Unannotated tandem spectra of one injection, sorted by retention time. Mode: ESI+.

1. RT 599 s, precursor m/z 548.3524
strong, above 30% of base peak: m/z 548.352
medium, 10-30%: m/z 492.287
weak, below 10%: m/z 203.031,204.138,219.180,226.127,229.143,237.176,363.172,429.263,430.272,431.290,470.317,491.284,491.359,493.292,520.360,546.499

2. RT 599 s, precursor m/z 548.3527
strong, above 30% of base peak: m/z 548.352
medium, 10-30%: m/z 492.290
weak, below 10%: m/z 188.105,204.144,204.188,218.125,348.198,363.174,374.216,375.221,411.935,413.240,415.251,429.263,456.319,491.283,505.353,534.336

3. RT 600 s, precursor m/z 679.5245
strong, above 30% of base peak: m/z 335.195,336.202,465.336,679.526
medium, 10-30%: m/z 279.127,353.214,391.263,392.262,409.268,466.327,483.356,495.263,521.385,595.465,596.459,621.403,677.451,677.511

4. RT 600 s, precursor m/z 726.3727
strong, above 30% of base peak: m/z 726.374
medium, 10-30%: m/z 179.003,244.110,360.174,519.366,723.640
weak, below 10%: m/z 235.105,256.267,291.191,306.128,340.209,349.201,507.264,537.467,554.418,618.402,723.495,724.392

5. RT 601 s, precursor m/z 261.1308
strong, above 30% of base peak: m/z 261.135
medium, 10-30%: m/z 183.091,184.100,234.113
weak, below 10%: m/z 167.992

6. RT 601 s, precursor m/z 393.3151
strong, above 30% of base peak: m/z 253.160,267.177,268.181,269.188,297.224,311.233
medium, 10-30%: m/z 186.096,201.127,209.032,210.026,215.148,216.148,225.127,227.146,241.155,301.052,303.073,386.142

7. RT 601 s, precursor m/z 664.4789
strong, above 30% of base peak: m/z 552.353,553.355,664.475
medium, 10-30%: m/z 278.139,440.235,492.323,661.475
weak, below 10%: m/z 279.135,306.130,379.231,380.196,381.210,393.443,396.232,441.221,493.331,551.324,613.547

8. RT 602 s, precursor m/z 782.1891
strong, above 30% of base peak: m/z 299.063,355.070,356.076,357.066,358.069,361.027,782.187
medium, 10-30%: m/z 223.066,285.009,300.066,302.062,341.018,359.027,359.060,373.095,431.089,705.540,706.544

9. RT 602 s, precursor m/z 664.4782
strong, above 30% of base peak: m/z 552.353,664.478
medium, 10-30%: m/z 440.228,492.328,553.349,662.456
weak, below 10%: m/z 217.144,234.150,257.223,278.135,296.258,317.221,380.210,393.244,449.330,493.324,551.331,554.381

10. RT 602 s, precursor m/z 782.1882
strong, above 30% of base peak: m/z 223.064,301.058,355.067,356.068,357.068,358.068,361.025,705.548,782.186
medium, 10-30%: m/z 225.042,285.009,299.081,300.062,362.026,373.084,432.080,593.416,706.581

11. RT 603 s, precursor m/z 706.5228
strong, above 30% of base peak: m/z 309.206,438.297,594.397,595.412,646.454,704.966
medium, 10-30%: m/z 228.081,230.127,237.107,288.125,436.271,482.276,527.489,550.409,563.502,645.590,647.472,704.468

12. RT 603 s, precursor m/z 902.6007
strong, above 30% of base peak: m/z 902.597
medium, 10-30%: m/z 309.131,351.144,842.557,900.576
weak, below 10%: m/z 227.047,301.099,355.227,359.024,406.190,407.188,462.251,469.251,481.270,666.460,824.582,899.568,900.642

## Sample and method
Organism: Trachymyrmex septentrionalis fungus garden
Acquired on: maXis
Sample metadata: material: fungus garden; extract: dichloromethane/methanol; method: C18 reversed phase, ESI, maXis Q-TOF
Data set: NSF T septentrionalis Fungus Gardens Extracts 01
